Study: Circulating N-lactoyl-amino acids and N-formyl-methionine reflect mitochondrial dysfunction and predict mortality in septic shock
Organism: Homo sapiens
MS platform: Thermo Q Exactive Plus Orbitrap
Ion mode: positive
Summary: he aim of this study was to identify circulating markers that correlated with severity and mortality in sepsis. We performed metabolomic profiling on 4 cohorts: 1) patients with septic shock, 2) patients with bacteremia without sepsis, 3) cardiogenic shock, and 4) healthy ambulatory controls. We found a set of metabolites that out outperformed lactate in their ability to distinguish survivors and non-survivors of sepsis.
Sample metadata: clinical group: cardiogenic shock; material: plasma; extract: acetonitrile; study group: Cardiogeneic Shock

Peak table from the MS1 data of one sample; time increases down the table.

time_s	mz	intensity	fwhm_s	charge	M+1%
249	163.086	2.2e5	7	-	-
249	174.055	2.1e5	9	-	-
249	303.095	2.0e5	5	-	-
249	119.073	2.0e5	6	-	-
249	234.167	1.8e5	6	-	-
249	375.709	1.6e5	5	-	-
249	191.085	1.6e5	6	-	-
249	516.273	1.6e5	6	-	-
249	635.892	1.5e5	11	-	-
249	765.332	1.4e5	7	1	49
249	473.117	1.4e5	7	-	-
249	673.352	1.4e5	10	-	-
249	838.462	1.2e5	5	-	-
249	135.003	1.1e5	8	-	-
249	99.066	1.1e5	13	-	-
249	784.582	1.0e5	19	-	-
249	173.081	1.0e5	7	-	-
249	297.105	9.4e4	5	-	-
249	85.040	7.4e4	27	-	-
249	667.905	7.4e4	16	-	-
250	662.358	8.8e5	6	1	37
250	618.332	7.1e5	6	1	29
250	451.135	6.2e5	8	1	24
250	646.416	4.6e5	6	1	38
250	654.228	2.1e5	6	1	41
250	794.468	2.1e5	6	-	-
250	275.124	1.6e5	5	-	-
250	397.111	1.3e5	6	-	-
250	291.031	1.1e5	10	-	-
250	261.094	6.9e4	9	-	-
250	100.039	5.4e4	27	-	-
250	93.021	4.8e4	29	-	-
251	613.299	1.9e5	7	-	-
251	112.051	6.8e4	13	-	-
251	399.325	5.4e4	5	-	-
252	446.259	9.3e5	6	1	20
252	574.306	5.8e5	6	1	25
252	268.090	2.4e5	6	-	-
252	86.093	1.9e5	4	-	-
252	74.071	1.3e5	6	-	-
